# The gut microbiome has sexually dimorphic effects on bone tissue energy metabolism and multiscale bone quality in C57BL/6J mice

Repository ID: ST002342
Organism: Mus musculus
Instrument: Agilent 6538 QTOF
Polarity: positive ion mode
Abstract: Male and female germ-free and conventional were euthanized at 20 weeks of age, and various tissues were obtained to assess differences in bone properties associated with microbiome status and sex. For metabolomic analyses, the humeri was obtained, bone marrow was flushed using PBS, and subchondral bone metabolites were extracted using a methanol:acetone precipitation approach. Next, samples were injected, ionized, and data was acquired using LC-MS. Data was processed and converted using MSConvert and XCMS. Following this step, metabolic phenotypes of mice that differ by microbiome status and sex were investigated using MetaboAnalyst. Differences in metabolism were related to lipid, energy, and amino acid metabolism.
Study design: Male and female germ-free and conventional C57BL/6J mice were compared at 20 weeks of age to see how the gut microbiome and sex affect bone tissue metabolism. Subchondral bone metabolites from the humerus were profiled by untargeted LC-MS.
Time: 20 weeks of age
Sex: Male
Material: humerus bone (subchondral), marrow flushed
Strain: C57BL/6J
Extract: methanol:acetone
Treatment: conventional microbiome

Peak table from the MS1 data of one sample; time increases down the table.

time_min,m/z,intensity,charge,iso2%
4.47,668.367,4.4e3,-,-
4.52,103.036,9.0e3,-,-
4.54,508.029,8.5e3,-,-
4.54,692.369,7.8e3,-,-
4.56,317.023,8.9e3,-,-
4.56,514.083,8.6e3,-,-
4.56,194.010,7.1e3,-,-
4.56,476.079,6.3e3,-,-
4.59,323.077,9.0e3,-,-
4.59,482.139,8.8e3,-,-
4.59,376.201,8.0e3,-,-
4.59,454.098,7.0e3,-,-
4.59,684.376,4.7e3,-,-
4.63,384.196,9.0e3,-,-
4.63,141.134,6.7e3,-,-
4.66,226.037,8.7e3,-,-
4.66,436.224,8.1e3,-,-
4.70,251.132,7.4e3,-,-
4.70,836.509,5.8e3,-,-
4.72,134.016,8.5e3,-,-
4.72,144.079,7.0e3,-,-
4.72,438.173,6.4e3,-,-
4.75,392.158,5.7e3,-,-
4.75,772.512,5.7e3,-,-
4.77,453.164,7.3e3,-,-
4.77,239.099,6.7e3,-,-
4.79,746.501,7.8e3,-,-
4.84,210.048,8.5e3,-,-
4.84,812.513,8.2e3,-,-
4.84,762.492,7.6e3,-,-
4.84,149.055,7.1e3,-,-
4.86,700.519,9.2e3,-,-
4.86,728.547,8.5e3,-,-
4.86,754.561,7.4e3,-,-
4.86,702.536,7.1e3,-,-
4.88,270.060,6.5e3,-,-
4.91,585.369,6.1e3,-,-
4.91,141.134,5.1e3,-,-
4.91,738.493,4.5e3,-,-
4.93,718.528,5.9e3,-,-
4.93,507.990,4.7e3,-,-
4.95,201.928,8.2e3,-,-
4.95,422.103,7.9e3,-,-
4.95,169.168,4.6e3,-,-
4.97,530.030,7.2e3,-,-
4.97,406.123,7.2e3,-,-
4.97,546.002,4.8e3,-,-
4.97,347.287,4.6e3,-,-
5.00,552.016,8.6e3,-,-
5.00,128.140,7.5e3,-,-
5.00,170.055,5.8e3,-,-
5.00,590.023,5.5e3,-,-
5.00,627.979,3.5e3,-,-
5.02,207.992,8.5e3,-,-
5.02,612.003,7.8e3,-,-
5.02,339.015,7.6e3,-,-
5.02,173.199,7.5e3,-,-
5.02,574.049,7.3e3,-,-
5.02,361.051,6.1e3,-,-
5.02,245.950,5.5e3,-,-
5.02,743.027,5.2e3,-,-
5.02,759.000,4.9e3,-,-
5.02,721.047,4.4e3,-,-
5.02,226.152,4.3e3,-,-
5.02,552.065,4.1e3,-,-
5.04,118.120,6.5e3,-,-
5.04,392.943,4.5e3,-,-
5.04,803.024,4.1e3,-,-
5.04,103.127,3.7e3,-,-
5.06,123.154,3.3e3,-,-
5.09,355.043,7.1e3,-,-
5.09,453.164,5.3e3,-,-
5.09,367.143,3.5e3,-,-
5.11,849.434,6.9e3,-,-
5.13,212.140,5.3e3,-,-
5.13,261.128,5.0e3,-,-
5.15,123.135,5.9e3,-,-
5.15,176.035,3.4e3,-,-
5.15,274.185,3.1e3,-,-
5.15,882.515,2.9e3,-,-
5.18,488.229,5.6e3,-,-
5.18,168.030,4.0e3,-,-
5.18,341.023,3.7e3,-,-
5.20,165.985,6.5e3,-,-
5.20,112.895,6.1e3,-,-
5.20,880.496,4.1e3,-,-
5.20,406.158,3.4e3,-,-
5.20,830.485,3.0e3,-,-
5.20,124.481,2.5e3,-,-
5.22,106.047,3.9e3,-,-
5.25,166.128,7.6e3,-,-
5.25,808.503,7.4e3,1,82
5.25,856.501,4.1e3,-,-
5.27,834.519,9.1e3,1,-
5.27,530.279,6.1e3,-,-
5.27,580.256,4.6e3,-,-
5.27,393.302,4.1e3,-,-
5.27,409.276,3.8e3,-,-
5.27,138.150,3.2e3,-,-
5.29,124.202,6.1e3,-,-
